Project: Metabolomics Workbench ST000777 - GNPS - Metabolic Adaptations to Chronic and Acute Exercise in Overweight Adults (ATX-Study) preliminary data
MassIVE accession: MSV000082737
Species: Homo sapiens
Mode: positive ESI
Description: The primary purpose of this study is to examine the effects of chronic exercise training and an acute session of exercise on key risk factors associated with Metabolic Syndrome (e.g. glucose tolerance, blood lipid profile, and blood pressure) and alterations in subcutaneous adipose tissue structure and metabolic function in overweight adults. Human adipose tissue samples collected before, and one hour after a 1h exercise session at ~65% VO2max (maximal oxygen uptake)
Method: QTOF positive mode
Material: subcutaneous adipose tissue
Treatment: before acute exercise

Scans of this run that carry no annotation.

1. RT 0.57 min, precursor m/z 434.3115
strong (>30%): 434.3107
medium (5-30%): 417.2161 120.0888 119.0854 59.0624
weak (<5%): 389.1869 283.1448 136.0841 135.0782 121.0917

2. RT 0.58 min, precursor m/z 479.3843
strong (>30%): 479.3859
medium (5-30%): 257.1581 102.1279
weak (<5%): 462.1708 376.2632 235.1778 103.1318 88.1144

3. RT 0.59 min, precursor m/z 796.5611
strong (>30%): 421.3175 410.1646 409.1615 376.2581

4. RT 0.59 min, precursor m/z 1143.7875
strong (>30%): 1143.7853 768.5385 393.2863 376.2585
medium (5-30%): 751.5085

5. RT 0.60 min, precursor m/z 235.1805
strong (>30%): 235.1804 86.0980
medium (5-30%): 58.0685

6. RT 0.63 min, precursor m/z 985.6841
strong (>30%): 610.4321 235.1799
medium (5-30%): 985.6782

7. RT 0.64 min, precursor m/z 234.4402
strong (>30%): 86.0986
medium (5-30%): 217.1085 135.1175 134.0981 113.9543 95.0844 85.0860 58.0717
weak (<5%): 132.0783

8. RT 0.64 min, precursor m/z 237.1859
strong (>30%): 237.1871
medium (5-30%): 88.1041 87.1015 86.0978
weak (<5%): 59.0724 58.0679

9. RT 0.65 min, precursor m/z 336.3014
strong (>30%): 235.1810
medium (5-30%): 102.1285 86.0972

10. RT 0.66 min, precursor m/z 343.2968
strong (>30%): 343.2957 240.2325
medium (5-30%): 251.1774 225.1598 86.0971

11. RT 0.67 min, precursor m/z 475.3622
strong (>30%): 475.3618 376.2587 241.1881
weak (<5%): 302.1855 100.1103

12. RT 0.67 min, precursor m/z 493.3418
strong (>30%): 259.1694 258.1635 257.1600

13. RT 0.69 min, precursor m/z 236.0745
strong (>30%): 87.1012 86.0980
medium (5-30%): 58.0678

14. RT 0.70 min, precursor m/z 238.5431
strong (>30%): 88.1035 87.1002 86.0973
medium (5-30%): 89.1099 59.0720 58.0667
weak (<5%): 155.1211 87.0473

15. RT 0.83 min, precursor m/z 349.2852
strong (>30%): 349.2853 276.1949
weak (<5%): 332.0169 331.9578 314.9318 265.1786 244.8854 174.0949 123.1220 98.9831

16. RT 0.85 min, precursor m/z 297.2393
strong (>30%): 297.2428 279.2312 148.0255 116.0552 88.0207
medium (5-30%): 280.1956 237.1784 214.9474 176.9496 126.0605

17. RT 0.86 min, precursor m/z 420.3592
strong (>30%): 420.3602
medium (5-30%): 355.0869 313.0056 284.9656 88.1106
weak (<5%): 385.2641 325.0236 299.1537 255.9845 239.1376

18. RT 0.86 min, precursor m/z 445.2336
strong (>30%): 445.2294
medium (5-30%): 428.3138 333.0999 220.9734 59.0631
weak (<5%): 325.0006 324.7831 202.9672 103.1367 102.1287

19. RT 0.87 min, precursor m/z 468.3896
strong (>30%): 468.3943 283.1737
medium (5-30%): 451.3601 433.3203 347.9936 177.1139
weak (<5%): 410.8080 408.1376 133.0861 89.0583

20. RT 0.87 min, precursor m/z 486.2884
strong (>30%): 486.2934
medium (5-30%): 401.3003 387.1868 100.1130 88.1187
weak (<5%): 445.2163 121.0669

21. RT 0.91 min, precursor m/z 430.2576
strong (>30%): 430.2541 88.1137
medium (5-30%): 350.3186
weak (<5%): 413.2161 272.1508 102.1305

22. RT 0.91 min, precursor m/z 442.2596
strong (>30%): 442.2591 100.1146
medium (5-30%): 425.2610 425.2290 313.1201 200.9872 198.9848 182.9785 102.1248
weak (<5%): 83.0853

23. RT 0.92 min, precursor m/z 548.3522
strong (>30%): 468.3873 451.3621
medium (5-30%): 548.3447 283.1767
weak (<5%): 407.3237 257.2487 235.1804 89.0627

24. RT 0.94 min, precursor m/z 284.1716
strong (>30%): 284.1676 267.1469 239.1489
medium (5-30%): 267.2027 235.1701 207.1736 133.0817 89.0616 88.1141 73.0300

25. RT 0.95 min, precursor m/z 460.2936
strong (>30%): 363.3090
medium (5-30%): 460.2990 443.2413 415.2177 380.3416 380.3232 89.0651
weak (<5%): 443.2717 195.1186

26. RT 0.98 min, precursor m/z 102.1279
strong (>30%): 102.1293
medium (5-30%): 60.0841 60.0472
weak (<5%): 58.0703

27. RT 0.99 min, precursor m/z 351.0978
strong (>30%): 351.0984
medium (5-30%): 351.2773 351.2502
weak (<5%): 351.0075

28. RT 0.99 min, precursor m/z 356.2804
strong (>30%): 356.2850 283.1756 227.1278
medium (5-30%): 339.2648 253.1436 233.1564 227.0493 165.0921 121.0588
weak (<5%): 276.2845

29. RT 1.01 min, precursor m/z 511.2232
strong (>30%): 511.2259 393.1466
medium (5-30%): 433.1731 215.0508 119.0848
weak (<5%): 494.2280 187.0176

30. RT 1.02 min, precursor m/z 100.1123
strong (>30%): 100.1140 83.0879 55.0574

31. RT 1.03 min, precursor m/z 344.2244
strong (>30%): 327.2030 327.0775 327.0069 98.9835
medium (5-30%): 344.2242 327.0974 250.9957 233.0388 215.0197 174.9902

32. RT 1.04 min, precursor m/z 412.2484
strong (>30%): 412.2455 100.1134
medium (5-30%): 83.0871
weak (<5%): 55.0549

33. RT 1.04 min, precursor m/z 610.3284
strong (>30%): 610.3278 511.2298
medium (5-30%): 511.1999 450.1222 393.1534 235.1779 221.0894
weak (<5%): 355.0651 100.1117

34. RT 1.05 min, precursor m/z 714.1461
strong (>30%): 714.1566 654.1257
medium (5-30%): 610.1451 610.1194
weak (<5%): 672.1257 595.1033 456.0467

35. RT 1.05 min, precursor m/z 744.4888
strong (>30%): 744.4902
medium (5-30%): 617.1804 616.1841
weak (<5%): 616.1550 291.2370 177.1097 133.0868

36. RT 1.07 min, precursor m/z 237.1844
strong (>30%): 237.1821 159.0350 158.9980 98.9765
medium (5-30%): 153.0637 139.1131 87.1001

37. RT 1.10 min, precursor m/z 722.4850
strong (>30%): 705.4746 617.1816
medium (5-30%): 713.9681 662.2065 616.1813 444.2855 291.2324 255.1588 177.1126 133.0846

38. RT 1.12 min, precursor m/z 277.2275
strong (>30%): 277.2274
medium (5-30%): 217.0635 157.0164 98.9753 86.0971
weak (<5%): 235.1895 217.0801 157.9696 156.9318 58.0680

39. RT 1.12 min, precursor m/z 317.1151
strong (>30%): 317.1167
medium (5-30%): 300.2645 256.9675 256.9593 196.9166 98.9757
weak (<5%): 282.2515 246.2297 119.0890 91.0509

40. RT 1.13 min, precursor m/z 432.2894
strong (>30%): 432.2882 88.1137
medium (5-30%): 415.2096
weak (<5%): 119.0864 88.0768

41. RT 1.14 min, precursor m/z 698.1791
strong (>30%): 698.1777 638.1537
medium (5-30%): 594.1664 521.1369

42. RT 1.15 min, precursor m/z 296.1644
strong (>30%): 149.0228
medium (5-30%): 279.1584 205.0834
weak (<5%): 121.0268 57.0718

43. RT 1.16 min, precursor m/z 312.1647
strong (>30%): 312.1638 239.1503 183.1006
medium (5-30%): 295.2247 295.1422 267.1408 133.0850 121.0637 89.0591 73.0346

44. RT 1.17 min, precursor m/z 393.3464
strong (>30%): 376.2567
medium (5-30%): 393.3493 302.1905
weak (<5%): 320.2552 293.1805

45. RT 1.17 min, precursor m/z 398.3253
strong (>30%): 398.3207 338.9628
medium (5-30%): 338.1958 120.0839 100.1150 88.1119 83.0859

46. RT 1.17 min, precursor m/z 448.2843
strong (>30%): 448.2880 88.1135
medium (5-30%): 430.9078 387.9233 102.1306 88.0770
weak (<5%): 155.0765 103.1350

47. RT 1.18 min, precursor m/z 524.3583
strong (>30%): 524.3658 339.2956
medium (5-30%): 515.8416 420.1688 186.0787 88.1132 85.1024
weak (<5%): 444.3210

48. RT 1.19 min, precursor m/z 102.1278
strong (>30%): 102.1301
medium (5-30%): 60.0836 60.0476

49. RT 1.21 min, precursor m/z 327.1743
strong (>30%): 327.1727 309.1637 279.1192 251.0030 174.9907 98.9840
medium (5-30%): 294.1410 215.0309 152.0605 88.1137

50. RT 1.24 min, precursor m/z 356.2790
strong (>30%): 356.2825 283.1778 227.1300 165.0929
medium (5-30%): 339.2482 339.1765 311.1629 133.0813 121.0643 73.0311

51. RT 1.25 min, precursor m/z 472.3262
strong (>30%): 472.3284
medium (5-30%): 427.2974 412.1242 315.1780
weak (<5%): 277.2121 233.1916 121.0683

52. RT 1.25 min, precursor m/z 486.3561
strong (>30%): 88.1130
medium (5-30%): 100.1125

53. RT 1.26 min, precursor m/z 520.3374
strong (>30%): 520.3356 184.0737
medium (5-30%): 460.1676 460.1361
weak (<5%): 124.9974

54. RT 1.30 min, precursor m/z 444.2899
strong (>30%): 444.2909 100.1132
medium (5-30%): 427.3187 364.3425 347.3172 315.1767
weak (<5%): 427.2831 384.1602 384.1327 356.1793

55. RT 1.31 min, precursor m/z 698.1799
strong (>30%): 698.1774 638.1562
medium (5-30%): 656.1650 594.1649 521.1409

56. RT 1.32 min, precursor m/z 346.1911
strong (>30%): 346.1937 331.1684 329.0026 253.1214
medium (5-30%): 329.0966 253.0018 251.0034 176.9868 174.9892 98.9847

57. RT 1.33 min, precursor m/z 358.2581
strong (>30%): 341.0896 309.2016 281.2127
medium (5-30%): 265.0727 253.1477 229.0467 221.1113 193.1220 133.0915 115.0431

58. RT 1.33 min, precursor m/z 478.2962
strong (>30%): 449.2935 337.2743
medium (5-30%): 434.2794 88.1121

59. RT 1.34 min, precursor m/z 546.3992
strong (>30%): 546.3983 529.3661 529.1885
medium (5-30%): 529.2550 411.1093 403.2286
weak (<5%): 441.3289 291.2260 221.1357 133.0841

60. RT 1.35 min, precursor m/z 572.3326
strong (>30%): 572.3371 184.0724
weak (<5%): 60.0827

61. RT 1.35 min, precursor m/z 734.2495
strong (>30%): 638.1584 616.1744
medium (5-30%): 734.2581 674.2263 594.1707
weak (<5%): 521.1370

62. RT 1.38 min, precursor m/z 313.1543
strong (>30%): 183.1026 149.0248 91.0562
medium (5-30%): 240.1519 205.1017 205.0906 184.1059

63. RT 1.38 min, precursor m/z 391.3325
strong (>30%): 391.3318 318.2415 149.0230
medium (5-30%): 331.1635 307.1831 279.1560 252.2012 167.0335
weak (<5%): 207.0321 113.1319

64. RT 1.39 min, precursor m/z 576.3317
strong (>30%): 576.3318 496.4232 479.3867
medium (5-30%): 559.3639 277.2153 133.0877 88.1129

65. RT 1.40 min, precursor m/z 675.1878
strong (>30%): 617.1779 616.1711 615.1895 614.1824
medium (5-30%): 639.1729 639.1560 615.1350 571.1754 557.1663 498.1513

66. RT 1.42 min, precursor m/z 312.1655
strong (>30%): 312.1694 267.1441 183.1003
medium (5-30%): 295.2320 294.2155 239.1494 221.1219 133.0878 121.0612 73.0303

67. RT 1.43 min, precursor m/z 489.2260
strong (>30%): 489.2268
medium (5-30%): 105.0655
weak (<5%): 196.1273

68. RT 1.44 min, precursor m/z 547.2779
strong (>30%): 547.2776 383.1377
medium (5-30%): 530.4031 530.3780 529.3618 425.1580 291.2356 272.1488 59.0658
weak (<5%): 292.2457

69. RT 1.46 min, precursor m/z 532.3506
strong (>30%): 435.3640
medium (5-30%): 532.3558 515.3557 452.3934 277.2294 239.1500
weak (<5%): 133.0848

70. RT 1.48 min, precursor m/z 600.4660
strong (>30%): 600.4575 415.2536
medium (5-30%): 583.4335 371.2221 133.0841
weak (<5%): 539.4094 479.1747 459.2679 177.1100 89.0620

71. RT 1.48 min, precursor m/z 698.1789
strong (>30%): 698.1788 638.1536
medium (5-30%): 594.1678 521.1381
weak (<5%): 656.1635

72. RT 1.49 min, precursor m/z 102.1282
strong (>30%): 102.1296 60.0472
medium (5-30%): 60.0837
weak (<5%): 58.0700 57.0731

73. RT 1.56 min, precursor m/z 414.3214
strong (>30%): 414.3261 397.2893 271.1553 88.1127
medium (5-30%): 353.9583 353.9312 294.1854 285.1368 165.0955 121.0649

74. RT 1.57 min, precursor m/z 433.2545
strong (>30%): 433.2503
medium (5-30%): 416.2350 370.9136
weak (<5%): 266.9133

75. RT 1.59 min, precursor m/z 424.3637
strong (>30%): 424.3575 407.2578 239.1487 155.0097
medium (5-30%): 407.3418 253.2556 214.9902 98.9859 88.1124 85.0998

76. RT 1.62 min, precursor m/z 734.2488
strong (>30%): 616.1738
medium (5-30%): 734.2404 674.2255 638.1564

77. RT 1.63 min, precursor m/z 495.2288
strong (>30%): 495.2274
medium (5-30%): 374.9354 374.9039 317.1377 317.1276
weak (<5%): 119.0871

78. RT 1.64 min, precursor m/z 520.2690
strong (>30%): 503.2414
medium (5-30%): 520.2662 369.1666 249.1100 119.0869 105.0712
weak (<5%): 383.1791 119.0489

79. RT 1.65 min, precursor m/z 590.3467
strong (>30%): 590.3425
medium (5-30%): 573.1842 510.4386 88.1141
weak (<5%): 530.1862 530.1455 493.4094 493.3958 133.0887 88.0760

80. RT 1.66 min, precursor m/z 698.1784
strong (>30%): 698.1774 638.1550
medium (5-30%): 594.1636 521.1368

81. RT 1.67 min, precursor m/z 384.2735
strong (>30%): 384.2750 255.1245
medium (5-30%): 227.1303 165.0877 121.0641 73.0295
weak (<5%): 288.9383 89.0561 57.0768 57.0712

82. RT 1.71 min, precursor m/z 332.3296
strong (>30%): 315.1257 271.9406 253.2194 149.0602 98.9821 91.0562 88.1146
medium (5-30%): 315.1843 240.2745 105.0347

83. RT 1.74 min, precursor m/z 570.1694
strong (>30%): 570.1691
medium (5-30%): 511.1527
weak (<5%): 511.1682 496.1448 177.1102

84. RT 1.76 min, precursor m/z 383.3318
strong (>30%): 383.3331 322.9892
medium (5-30%): 323.2035 322.9585 271.1504 256.9644 180.9792 172.9793 130.9349 88.1145

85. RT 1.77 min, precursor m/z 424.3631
strong (>30%): 424.3621 407.3360 407.2552
medium (5-30%): 239.1492 177.1170 155.0084 133.0830 89.0618
weak (<5%): 257.2506 88.1144

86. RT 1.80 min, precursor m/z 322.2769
strong (>30%): 235.1808
medium (5-30%): 280.1652 88.1122 86.0979
weak (<5%): 239.1547

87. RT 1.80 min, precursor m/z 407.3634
strong (>30%): 407.3586
medium (5-30%): 334.2762 325.2160 325.1999 123.1173
weak (<5%): 286.9171 242.9442 179.0722 59.0656

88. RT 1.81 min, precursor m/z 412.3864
strong (>30%): 395.3135
medium (5-30%): 395.2490 165.0912 100.1139 88.1162
weak (<5%): 395.2770 377.3058 163.0740 71.0850 59.0650

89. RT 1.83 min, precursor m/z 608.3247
strong (>30%): 608.3236
medium (5-30%): 548.3004 492.2705 489.2269 433.2047
weak (<5%): 445.2173 445.1960 282.0465 162.9494 104.1093

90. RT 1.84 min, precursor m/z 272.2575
strong (>30%): 272.2582 254.2457
medium (5-30%): 237.2251 219.2047 212.0690 77.0403
weak (<5%): 185.0963 170.0955 100.0742 86.0642

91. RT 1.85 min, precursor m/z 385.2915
strong (>30%): 385.2969 256.1268 228.1342 59.0649
medium (5-30%): 367.1866 325.2155 325.2067 265.0464 255.1196 227.1264

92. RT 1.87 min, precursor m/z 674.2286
strong (>30%): 616.1754 614.1811
medium (5-30%): 674.2267 557.1586
weak (<5%): 555.1732

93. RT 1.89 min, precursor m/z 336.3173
strong (>30%): 319.2764 235.1809 151.1021
medium (5-30%): 336.3153 319.2964 294.1453 109.1023 102.1275 100.1153 97.1048

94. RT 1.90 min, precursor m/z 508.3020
strong (>30%): 508.3005 367.2829
medium (5-30%): 358.2782 100.1117
weak (<5%): 448.2835

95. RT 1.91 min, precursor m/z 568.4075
strong (>30%): 510.3538
medium (5-30%): 568.4067 492.3439 184.0729

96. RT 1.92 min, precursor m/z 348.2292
strong (>30%): 348.2325 330.9990 119.0864 98.9854
medium (5-30%): 331.2445 331.2075 254.9955 252.9909 176.9913 91.0517

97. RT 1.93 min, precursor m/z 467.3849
strong (>30%): 467.3895
medium (5-30%): 407.1722 255.2318 215.0151 59.0625
weak (<5%): 256.2321

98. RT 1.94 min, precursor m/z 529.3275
strong (>30%): 529.3265
medium (5-30%): 499.7920 492.3419 445.1968 104.1099
weak (<5%): 492.2704 489.2405 327.2914 240.1014 162.9509

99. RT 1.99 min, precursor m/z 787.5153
strong (>30%): 533.3378 532.3355
medium (5-30%): 787.5073 474.2638 473.2637
weak (<5%): 616.1680

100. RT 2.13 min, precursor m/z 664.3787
strong (>30%): 664.3804 647.3558
medium (5-30%): 535.2308 517.2178
weak (<5%): 633.1848 629.3416 604.3674 573.2819 527.2989 295.1202
